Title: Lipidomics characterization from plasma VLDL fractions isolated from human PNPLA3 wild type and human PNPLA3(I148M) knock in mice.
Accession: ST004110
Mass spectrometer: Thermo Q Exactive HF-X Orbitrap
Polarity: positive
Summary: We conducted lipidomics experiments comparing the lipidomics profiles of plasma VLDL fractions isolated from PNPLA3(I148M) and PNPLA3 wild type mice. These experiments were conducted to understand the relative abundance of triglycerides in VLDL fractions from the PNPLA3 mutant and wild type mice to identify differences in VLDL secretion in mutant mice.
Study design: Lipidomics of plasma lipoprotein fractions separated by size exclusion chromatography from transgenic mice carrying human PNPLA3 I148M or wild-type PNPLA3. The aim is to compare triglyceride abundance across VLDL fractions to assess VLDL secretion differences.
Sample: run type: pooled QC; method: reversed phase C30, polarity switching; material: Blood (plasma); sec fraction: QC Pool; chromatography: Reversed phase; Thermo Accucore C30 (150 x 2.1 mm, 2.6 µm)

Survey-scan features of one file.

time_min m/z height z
21.97 1368.1564 3.4e6 1
21.97 243.2107 3.3e6 -
21.97 683.6088 2.9e6 -
21.97 257.2262 2.4e6 -
21.97 699.6040 2.2e6 -
21.97 215.1795 2.1e6 -
21.97 287.2730 2.0e6 1
21.97 645.6655 1.9e6 1
21.97 229.1947 1.9e6 -
21.97 259.2418 1.7e6 -
21.97 247.2417 1.7e6 -
21.97 273.2574 1.4e6 -
21.97 203.1794 1.4e6 -
21.97 219.2106 1.3e6 -
21.97 761.6563 1.2e6 -
21.99 717.7247 1.6e6 -
22.00 834.7920 2.2e6 1
22.02 930.8489 1.0e7 -
22.02 932.8556 2.3e6 1
22.02 954.8480 2.1e6 1
22.02 236.1868 1.3e6 -
22.06 904.8337 3.4e7 1
22.06 716.6342 1.3e6 1
22.07 956.8649 5.2e6 1
22.07 975.8703 1.7e6 1
22.07 327.2503 1.4e6 -
22.07 909.7890 1.4e6 1
22.09 928.8338 2.3e6 1
22.10 707.6066 2.8e6 -
22.10 605.5500 1.3e6 1
22.12 878.8180 2.8e7 1
22.12 383.3671 4.9e6 1
22.12 883.7734 1.6e6 1
22.12 949.8549 1.6e6 1
22.13 931.8523 5.8e6 -
22.13 704.6350 5.3e6 1
22.17 910.8256 2.1e6 1
22.17 708.6099 1.5e6 -
22.19 852.8021 1.2e7 1
22.26 397.3828 3.0e6 1
22.26 718.6488 2.3e6 1
22.31 1289.1887 4.1e6 1
22.31 745.7556 1.4e6 -
22.32 681.6507 9.2e6 -
22.32 267.1062 8.4e6 -
22.32 663.4539 4.1e6 1
22.32 984.8784 3.9e6 -
22.32 394.3474 2.9e6 -
22.32 391.2838 2.3e6 1
22.32 436.3572 2.0e6 -
22.32 350.3262 1.9e6 1
22.32 703.6867 1.8e6 -
22.32 892.8328 1.8e6 1
22.32 658.5966 1.4e6 -
22.32 684.6121 1.4e6 -
22.32 677.6607 1.3e6 -
22.32 701.7279 1.3e6 -
22.34 369.3514 2.1e8 1
22.34 666.6188 7.4e7 1
22.34 1315.2043 3.6e7 1
22.34 702.6224 1.2e7 -
22.34 671.5739 8.6e6 1
22.34 422.3415 6.2e6 1
22.34 228.1958 4.0e6 -
22.34 243.2107 2.4e6 -
22.34 1017.9367 1.7e6 1
22.34 680.4805 1.7e6 1
22.34 565.5366 1.6e6 1
22.34 287.2731 1.6e6 -
22.34 259.2419 1.4e6 -
22.34 215.1797 1.4e6 -
22.34 1963.7900 1.4e6 1
22.35 305.2684 3.1e6 -
22.35 1320.1571 3.0e6 1
22.35 257.2263 2.0e6 -
22.35 836.8069 1.7e6 1
22.36 692.6343 4.9e6 1
22.36 1341.2205 2.2e6 1
22.38 888.8381 2.0e6 1
22.39 866.8174 1.4e6 1
22.39 959.8825 1.3e6 1
22.44 932.8649 5.9e6 1
22.44 862.8234 3.0e6 1
22.48 383.3672 2.7e6 1
22.53 906.8493 6.2e6 1
22.53 958.8807 1.6e6 -
22.56 790.6865 1.2e6 -
22.60 938.8554 1.6e6 1
22.61 880.8336 4.0e6 1
22.66 707.6066 2.6e6 -
22.66 343.1725 1.5e6 -
22.67 745.6569 1.6e6 -
22.67 327.2503 1.3e6 -
22.70 890.8546 1.3e6 -
22.75 673.6969 1.6e6 -
22.75 1098.0880 1.3e6 -
22.76 1338.2747 2.6e6 1
22.76 1042.0239 1.4e6 1
22.76 303.1798 1.2e6 -
22.77 369.3514 3.9e8 1
